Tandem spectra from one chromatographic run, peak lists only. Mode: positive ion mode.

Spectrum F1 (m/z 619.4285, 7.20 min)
432.318 999
304.243 967
435.169 872
260.090 856
372.227 809
184.074 793
268.185 793
251.058 745
388.901 729
234.928 714
311.250 714
606.799 714
308.878 698
353.202 619
372.876 619
563.348 619
135.005 603
350.905 603
430.871 603
349.234 571
517.279 571
403.290 555

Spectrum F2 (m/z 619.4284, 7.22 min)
353.211 999
533.390 809
262.914 773
263.936 654
527.212 630
399.258 618
184.077 606
351.185 606
327.859 595
220.964 583
433.216 571
453.946 571
321.145 559
617.791 547
523.003 535
559.373 535
200.947 523
245.112 511
372.197 500
389.930 488
391.283 488
558.324 452

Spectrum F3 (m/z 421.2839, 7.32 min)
403.281 999
353.210 341
404.284 227
158.966 221
135.114 180
361.297 180
149.022 170
220.137 170
147.041 168
224.162 161
355.202 161
204.111 155
215.154 150
109.101 147
171.045 144
419.357 144
385.267 141
332.190 129
175.048 123
219.172 120
405.291 120
376.285 117

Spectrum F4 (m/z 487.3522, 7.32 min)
403.284 999
367.194 661
200.950 540
368.200 527
109.103 486
279.191 432
275.123 385
369.219 385
353.211 371
176.989 351
138.916 344
353.168 344
227.067 331
375.167 331
423.811 331
160.087 324
331.172 324
332.891 317
284.964 310
367.085 310
244.922 297
284.114 297

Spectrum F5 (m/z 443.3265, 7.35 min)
443.330 999
381.239 101
157.110 98
353.236 91
168.936 80
341.243 75
441.356 75
134.080 73
288.106 70
389.282 67
277.146 63
441.302 57
401.135 44
335.262 42
161.086 36
288.130 34
440.454 26

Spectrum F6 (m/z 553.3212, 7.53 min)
211.147 999
208.119 794
209.133 767
553.326 706
181.101 673
121.065 592
171.115 592
133.102 585
155.083 555
167.087 535
169.098 518
277.191 508
225.160 488
197.130 454
222.135 451
181.123 441
223.149 437
277.153 427
235.146 417
193.099 400
353.167 394
237.162 387

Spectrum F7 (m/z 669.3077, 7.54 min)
184.073 999
185.076 388
260.960 210
327.953 207
341.210 200
667.415 194
352.727 191
249.116 184
401.262 181
621.238 177
309.186 174
445.035 161
284.258 158
518.810 158
610.324 158
667.505 158
483.434 151
262.920 148
466.021 138
272.961 135
391.244 135
527.139 135

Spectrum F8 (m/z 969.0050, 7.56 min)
653.341 999
653.833 475
654.351 250
339.191 202
294.929 190
334.277 184
335.175 175
335.251 175
337.207 175
898.898 169
333.265 165
341.191 160
647.420 153
336.266 144
629.412 138
655.064 138
265.961 135
337.105 132
339.106 132
967.407 132
655.344 129
696.814 129

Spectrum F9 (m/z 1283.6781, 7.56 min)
653.342 999
654.348 442
653.420 136
655.354 112
639.455 77
519.912 67
657.414 59
1239.307 58
657.618 57
1216.836 56
701.481 54
1212.973 52
561.304 51
987.378 51
657.016 48
654.432 45
1017.763 45
1026.588 44
650.955 43
658.956 43
1034.894 43
654.712 42

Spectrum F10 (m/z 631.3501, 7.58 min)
195.114 999
121.102 843
395.277 704
243.131 639
491.849 639
169.099 622
181.100 581
115.056 573
107.046 557
133.102 557
135.042 540
553.343 540
212.153 524
299.172 524
149.095 516
184.072 516
332.259 516
169.081 508
247.119 508
187.148 500
333.195 500
436.233 500

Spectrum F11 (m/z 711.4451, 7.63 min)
379.223 999
355.224 699
380.228 303
378.333 293
356.228 181
379.341 158
243.944 98
383.252 70
288.931 60
222.146 55
319.189 46
327.931 45
298.732 44
357.238 43
158.961 42
226.947 42
384.287 42
336.931 40
709.437 40
298.931 39
541.236 39
381.153 37

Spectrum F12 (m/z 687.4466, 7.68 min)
355.222 999
356.230 214
357.228 134
262.918 106
299.927 89
357.261 89
408.257 85
484.007 83
184.072 75
158.963 72
347.184 72
357.035 72
159.124 70
163.072 70
350.909 66
341.199 65
343.884 65
455.223 65
628.401 65
377.843 63
261.005 60
264.920 60

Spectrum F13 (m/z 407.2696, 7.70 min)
281.173 999
242.926 632
295.154 632
135.001 582
321.351 350
145.098 316
132.112 305
339.213 299
296.148 294
349.274 288
301.176 265
219.134 243
308.210 237
405.239 237
126.946 231
345.255 226
337.204 215
166.054 209
403.198 209
367.173 198
389.305 164
135.158 135

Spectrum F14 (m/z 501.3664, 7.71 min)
471.307 999
173.082 969
158.968 954
367.337 775
499.337 775
299.199 716
455.916 641
490.169 626
297.258 611
485.308 581
226.946 567
403.326 567
497.245 567
375.321 477
141.018 388

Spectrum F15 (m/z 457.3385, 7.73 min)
457.345 999
424.213 156
171.012 143
261.128 138
236.967 134
245.115 127
407.228 116
176.986 111
413.133 109
348.108 106
286.211 104
111.009 102
455.300 102
111.118 100
314.199 97
269.174 88
266.861 84
256.906 79
304.886 79
395.257 79
261.185 72
236.931 59

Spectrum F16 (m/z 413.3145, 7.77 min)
368.203 999
367.186 967
227.193 702
353.228 691
407.898 691
405.274 681
301.134 649
199.050 638
124.119 627
396.226 627
151.145 606
289.141 606
133.104 596
150.129 596
175.145 574
307.218 574
365.195 564
135.112 542
181.052 542
177.161 521
219.169 510
313.205 489

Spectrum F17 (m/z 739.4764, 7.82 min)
381.241 999
382.243 198
226.950 120
402.886 93
429.302 93
265.185 77
510.844 67
207.953 65
378.903 63
700.833 62
467.839 61
703.422 60
158.968 59
209.114 59
311.931 58
442.800 56
712.769 56
407.867 55
292.906 52
244.984 50
333.203 49
373.653 49

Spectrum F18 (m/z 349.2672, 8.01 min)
123.080 999
293.211 551
179.141 309
109.101 227
133.103 175
137.096 139
109.066 137
294.227 124
307.222 112
161.129 111
261.211 111
275.196 111
111.082 109
147.114 107
107.086 103
110.105 103
135.073 103
231.155 101
121.102 99
124.086 99
285.253 97
118.075 93

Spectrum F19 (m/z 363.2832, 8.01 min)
179.142 999
180.147 196
109.066 98
123.080 94
119.088 81
161.129 63
95.087 55
193.155 54
135.080 53
149.097 53
289.250 51
165.125 45
281.210 42
173.129 40
177.158 40
167.152 38
153.129 38
145.099 37
157.102 36
205.159 36
106.079 35
163.115 34

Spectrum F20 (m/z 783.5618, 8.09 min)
403.285 999
395.213 195
132.964 192
476.853 186
508.849 179
200.952 158
470.296 155
226.949 145
385.271 145
667.844 145
585.285 142
307.229 139
437.185 139
593.416 136
703.781 136
350.235 130
759.425 130
242.932 127
407.284 124
375.941 121
493.201 118
552.863 118

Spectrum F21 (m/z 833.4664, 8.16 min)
184.073 999
288.924 488
226.948 353
831.482 321
440.875 303
336.918 298
421.928 271
424.873 271
560.875 258
217.044 235
582.880 231
439.205 221
592.409 221
831.617 221
179.913 217
742.801 217
385.271 212
721.210 212
631.423 203
830.584 203
515.266 194
516.288 194

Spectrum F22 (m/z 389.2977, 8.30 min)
179.143 999
123.080 856
177.133 294
205.156 263
164.113 241
333.240 222
193.155 170
181.133 163
109.062 160
121.103 160
178.172 155
107.063 151
136.080 151
111.038 146
107.087 143
105.072 141
145.105 139
149.135 136
201.159 136
358.288 134
275.248 131
387.227 131

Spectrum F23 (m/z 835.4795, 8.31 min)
429.298 999
430.308 357
831.459 163
832.621 145
200.961 140
377.147 134
518.298 127
758.406 122
530.273 117
832.481 108
430.910 106
671.084 106
378.919 104
431.306 101
445.274 101
473.167 101
496.229 101
243.081 99
332.942 99
498.901 97
270.285 94
362.925 94

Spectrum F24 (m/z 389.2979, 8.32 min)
179.142 999
135.081 185
123.078 144
180.146 122
109.068 112
119.093 96
163.151 93
165.129 90
177.131 90
178.129 90
222.945 90
301.220 89
106.074 87
172.122 81
108.053 78
151.116 78
195.075 78
103.055 75
149.022 75
149.100 75
133.101 72
199.151 72

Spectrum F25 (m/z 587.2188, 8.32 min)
587.226 999
527.187 190
543.241 182
527.213 177
113.058 110
543.298 105
109.084 102
482.222 90
203.060 84
244.974 84
559.230 84
483.217 82
200.953 77
465.217 75
250.119 74
317.194 72
517.378 72
528.206 72
513.200 67
475.876 66
530.378 66
527.199 64

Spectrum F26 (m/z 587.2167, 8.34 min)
249.902 999
527.210 918
243.941 851
302.950 837
559.213 784
528.222 729
402.163 716
483.218 689
398.194 675
266.168 662
484.252 648
519.250 648
226.952 635
269.961 635
383.254 635
476.879 635
189.079 621
543.232 621
448.416 554
496.193 554
512.244 554
544.236 554

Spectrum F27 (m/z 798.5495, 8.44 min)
184.072 999
185.075 145
780.558 145
331.223 130
268.228 101
267.222 92
482.364 87
226.947 86
279.128 83
361.278 83
498.799 82
781.568 79
739.702 78
238.078 75
777.044 72
223.129 71
293.192 70
472.933 70
104.112 68
388.870 68
359.238 67
474.939 67

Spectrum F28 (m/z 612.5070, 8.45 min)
297.207 999
195.172 933
298.218 875
158.963 628
265.958 599
469.352 580
90.980 571
610.024 533
153.129 495
213.110 485
383.227 485
610.349 485
201.961 476
202.958 476
381.290 476
203.097 466
545.137 466
133.084 457
135.003 457
171.066 438
347.254 438
367.222 438

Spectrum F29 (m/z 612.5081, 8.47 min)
612.515 999
297.201 876
298.209 362
257.251 281
200.952 217
186.159 213
239.235 213
609.360 200
99.079 194
97.099 188
467.125 178
169.096 171
257.177 171
609.194 171
226.952 168
243.948 165
281.096 165
336.924 165
195.172 162
491.483 162
299.207 155
153.161 152

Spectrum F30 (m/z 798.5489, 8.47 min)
184.072 999
185.075 235
378.915 112
280.170 108
233.907 105
240.963 101
469.028 96
557.910 96
536.911 92
442.310 90
650.869 90
441.302 89
704.299 89
432.910 85
593.847 85
216.936 83
566.886 83
389.879 81
482.384 81
590.313 81
389.278 78
203.134 76

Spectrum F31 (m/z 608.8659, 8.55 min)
200.950 999
226.954 404
257.245 209
446.884 188
270.994 175
378.907 168
308.896 161
336.948 158
471.299 155
266.182 151
227.950 148
308.259 148
407.900 148
264.930 145
297.207 145
234.959 128
301.207 128
250.160 118
587.469 114
135.003 108
410.464 108
298.021 104

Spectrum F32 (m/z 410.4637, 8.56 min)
313.118 999
296.926 904
240.924 841
158.192 761
214.248 698
380.070 666
243.292 555
345.225 396
407.252 380

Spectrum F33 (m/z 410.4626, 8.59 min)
242.286 999
158.189 966
186.218 688
143.046 511
342.962 511
407.260 500
209.108 466
391.200 377
401.681 355
184.072 300
256.179 289
268.913 211

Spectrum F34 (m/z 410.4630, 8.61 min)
390.366 999
149.127 816
184.202 802
190.118 746
121.087 690
146.984 661
139.078 633
193.198 633
245.186 633
393.242 633
199.146 591
292.968 591
335.175 535
205.007 506
408.917 479
251.178 394
405.756 296
331.052 253

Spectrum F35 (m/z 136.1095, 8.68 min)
121.090 999
120.079 723
106.064 524
134.097 241
105.054 231
94.063 168
122.092 166
132.076 163
91.054 138
106.083 130
117.069 130
118.062 115
107.073 88
123.059 55
116.049 40

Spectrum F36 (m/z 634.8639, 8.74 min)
226.950 999
362.929 285
159.971 215
598.371 208
598.910 192
158.966 186
304.917 183
632.453 170
226.890 163
227.949 150
231.058 147
403.293 147
361.259 135
404.309 135
226.998 128
632.403 128
466.893 99
544.816 99
294.933 93
430.846 90
576.379 86
534.373 54

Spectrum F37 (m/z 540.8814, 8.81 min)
200.949 999
226.952 258
451.168 210
431.255 197
310.928 172
424.479 162
285.858 159
539.298 140
185.888 134
337.068 127
476.336 118
129.987 95
538.443 89
471.376 86
378.911 76
369.177 60
201.040 51

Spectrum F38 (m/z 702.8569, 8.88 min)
226.951 999
362.935 382
294.938 269
336.922 210
484.125 182
700.638 175
184.072 169
393.317 160
643.169 160
195.094 153
227.950 144
645.462 135
373.149 132
325.244 128
363.934 125
441.147 125
700.412 125
439.990 122
430.909 119
158.963 116
320.905 113
480.541 113

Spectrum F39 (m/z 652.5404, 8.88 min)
226.950 999
243.938 497
158.962 485
199.106 402
244.950 378
242.924 349
269.268 337
545.379 319
110.101 302
632.349 302
163.146 290
310.923 278
424.885 278
227.950 272
309.210 272
270.982 260
301.210 260
310.222 260
650.320 260
144.100 254
165.163 248
244.978 242

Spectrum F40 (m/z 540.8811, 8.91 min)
200.950 999
255.116 176
510.332 144
135.004 134
337.917 131
293.250 129
538.328 129
253.143 124
503.276 124
104.112 121
388.077 121
223.093 117
539.358 107
294.864 104
420.850 104
363.281 97
226.950 92
274.911 89
349.271 69
407.196 69
289.320 42

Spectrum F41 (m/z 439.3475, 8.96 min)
371.153 999
129.989 821
434.480 821
124.048 725
266.285 684
433.506 671
379.163 616
437.235 575
437.389 452
214.250 260
311.187 260

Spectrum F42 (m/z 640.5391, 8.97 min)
640.548 999
297.202 364
298.212 178
195.174 121
158.963 95
144.105 82
267.271 79
165.163 75
279.181 69
177.166 66
174.959 64
226.946 64
279.155 64
299.021 64
249.157 62
200.949 61
171.061 58
232.910 58
364.934 58
121.100 56
549.239 56
137.141 55

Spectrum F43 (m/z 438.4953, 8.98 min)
438.502 999
242.280 80
214.247 54
137.130 49
186.227 46
363.248 40
363.327 39
381.227 37
166.968 36
268.296 30
435.743 30
393.234 28
435.905 24
387.364 22
433.962 21
435.676 19

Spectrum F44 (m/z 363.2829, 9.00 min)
179.142 999
123.080 172
180.146 156
109.064 105
119.086 83
233.193 77
124.086 75
307.226 68
308.228 61
146.107 60
95.086 55
181.161 52
110.067 49
262.164 49
251.190 47
191.173 46
99.085 46
149.027 46
166.128 46
193.162 46
135.118 43
159.969 43

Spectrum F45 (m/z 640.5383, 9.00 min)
640.547 999
417.287 249
297.206 210
298.216 206
226.956 169
606.902 165
171.064 160
214.041 151
138.131 142
302.223 137
213.180 133
368.883 130
356.287 128
200.950 123
352.899 119
111.116 117
249.156 117
385.283 114
125.136 112
144.100 112
517.284 112
158.963 110

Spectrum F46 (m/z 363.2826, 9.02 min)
179.142 999
123.080 808
158.966 335
307.225 259
363.287 247
109.101 175
321.235 170
135.081 165
107.085 162
133.099 158
165.123 158
331.253 147
177.128 145
165.162 131
308.228 124
149.130 115
124.121 107
109.062 99
123.114 99
153.130 99
277.229 97
319.186 95

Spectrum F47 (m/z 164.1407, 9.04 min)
134.094 999
135.103 562
120.080 207
136.104 156
133.086 149
136.064 145
149.119 143
164.144 138
148.110 129
103.052 127
107.071 127
121.087 125
132.080 116
105.044 103
146.090 98
147.102 74

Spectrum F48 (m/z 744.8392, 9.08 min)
336.922 999
158.966 734
200.956 734
401.948 515
502.865 469
124.998 439
201.958 424
226.952 424
323.145 409
688.491 371
441.887 363
473.894 363
404.917 348
337.928 340
320.863 333
405.920 333
418.274 333
419.210 325
421.904 318
582.903 303
601.428 303
362.925 295

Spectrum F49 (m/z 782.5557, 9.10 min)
184.072 999
764.557 171
765.566 151
778.597 79
375.239 72
637.398 72
158.968 71
374.889 64
193.112 61
346.239 61
185.084 58
766.529 58
304.973 56
201.156 55
368.886 55
780.561 55
362.913 54
226.951 53
306.908 53
583.092 53
638.861 53
780.594 53

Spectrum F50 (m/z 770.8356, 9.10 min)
226.952 999
362.922 424
184.075 359
430.910 348
294.935 316
185.078 259
216.927 213
186.077 185
768.587 161
703.466 148
704.472 141
413.286 139
227.953 128
282.961 120
407.292 118
265.967 115
696.803 115
228.960 113
431.846 113
634.883 113
476.875 111
158.961 109

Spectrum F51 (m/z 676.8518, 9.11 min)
200.950 999
336.925 402
265.953 259
226.954 244
336.966 204
540.473 201
200.989 168
265.980 155
473.261 155
144.990 149
320.877 149
404.918 146
457.369 146
603.386 137
638.448 128
336.867 125
473.348 125
543.344 125
362.913 122
379.934 122
558.469 122
270.985 119

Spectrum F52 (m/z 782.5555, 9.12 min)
184.073 999
782.561 119
375.937 104
225.125 96
764.567 91
442.869 76
147.111 75
779.597 75
765.548 73
446.896 70
294.943 66
442.314 65
226.956 64
378.910 61
200.941 60
413.258 60
239.957 55
306.887 55
443.922 53
447.367 53
370.877 50
677.781 49

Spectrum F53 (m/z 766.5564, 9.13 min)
184.072 999
226.951 210
294.939 116
362.921 106
229.934 98
413.254 92
227.953 83
104.106 82
185.070 82
427.872 80
704.483 80
360.049 77
353.913 74
430.837 73
363.130 71
540.893 70
158.962 67
380.959 67
360.329 65
429.211 64
216.921 62
214.991 61

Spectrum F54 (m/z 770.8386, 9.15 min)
226.950 999
184.073 926
362.923 563
294.933 301
185.075 299
158.962 292
430.908 250
216.913 201
542.900 186
186.086 177
307.212 165
767.573 165
399.228 152
703.484 152
200.953 149
305.881 149
669.610 149
129.984 140
285.219 140
430.367 140
608.885 140
162.136 137

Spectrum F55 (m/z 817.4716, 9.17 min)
226.955 999
515.267 970
651.880 956
393.282 738
294.940 710
413.259 695
703.471 695
582.877 681
609.804 652
381.185 637
543.299 637
753.045 637
794.982 622
479.251 608
464.900 594
757.475 579
499.284 565
158.961 550
655.860 550
745.538 550
368.070 536
803.844 536

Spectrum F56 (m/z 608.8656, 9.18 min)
200.952 999
201.959 229
158.966 220
237.115 158
542.316 153
242.936 135
423.230 133
540.237 126
129.982 119
215.178 119
268.945 119
149.132 117
550.345 107
308.235 105
226.950 103
336.924 103
446.893 103
270.983 101
281.174 101
197.979 94
457.319 94
393.299 89

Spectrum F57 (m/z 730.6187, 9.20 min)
393.298 999
394.304 341
253.112 131
393.361 125
363.299 112
458.968 101
695.434 93
336.928 74
352.903 74
420.887 74
218.916 73
340.108 73
320.856 71
282.938 69
434.315 69
603.455 69
243.942 68
570.874 68
728.436 68
158.966 65
456.840 65
393.424 63

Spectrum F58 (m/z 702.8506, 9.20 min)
226.951 999
362.929 665
158.966 396
430.913 196
294.950 191
333.158 178
200.955 138
393.301 134
633.436 127
566.906 125
394.862 122
280.280 120
175.955 116
313.177 116
227.943 113
394.289 109
137.057 107
227.963 107
530.388 107
295.946 105
184.088 102
296.874 100

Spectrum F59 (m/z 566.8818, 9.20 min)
226.950 999
158.963 708
194.123 133
199.135 125
564.383 118
362.281 115
478.341 110
393.298 105
496.296 105
362.922 100
294.957 95
548.185 95
497.298 93
464.883 85
550.541 83
394.301 65
565.320 65
227.182 63
234.048 55

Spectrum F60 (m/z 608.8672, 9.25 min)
200.952 999
201.956 184
244.143 154
268.945 151
226.951 146
249.141 144
241.863 141
265.961 139
336.930 134
177.092 131
606.524 129
270.979 126
227.962 119
319.054 116
503.307 116
158.962 114
337.917 114
236.132 108
393.281 106
519.440 106
200.251 101
287.175 101

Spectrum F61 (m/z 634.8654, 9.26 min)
226.951 999
158.962 451
191.145 191
598.396 174
326.917 172
259.211 169
615.828 166
201.159 163
393.311 160
149.131 158
320.866 158
415.287 158
267.176 147
268.149 144
457.323 136
227.956 133
145.098 127
286.224 127
618.468 127
267.114 125
265.211 122
362.923 119

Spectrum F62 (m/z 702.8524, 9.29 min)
226.950 999
362.922 374
200.945 231
158.965 212
430.913 205
431.838 137
669.944 133
294.940 120
412.239 118
198.958 116
227.951 111
265.957 111
567.901 111
406.345 103
429.261 98
438.876 92
418.852 90
506.867 88
393.281 83
598.859 83
437.214 79
635.254 79

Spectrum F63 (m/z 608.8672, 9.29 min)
200.950 999
265.967 157
129.987 154
150.957 149
378.922 149
158.963 143
336.931 138
135.003 135
277.166 135
205.084 132
288.928 129
194.092 127
226.944 127
361.187 127
375.957 124
150.127 121
250.109 118
239.132 116
216.933 110
547.197 110
268.961 107
607.328 107

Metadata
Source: Acropora yongei
Mass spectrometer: maXis
Run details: material: coral tissue extract; method: C18 UPLC, positive ESI, maXis Q-TOF; extract: 70% methanol
Study: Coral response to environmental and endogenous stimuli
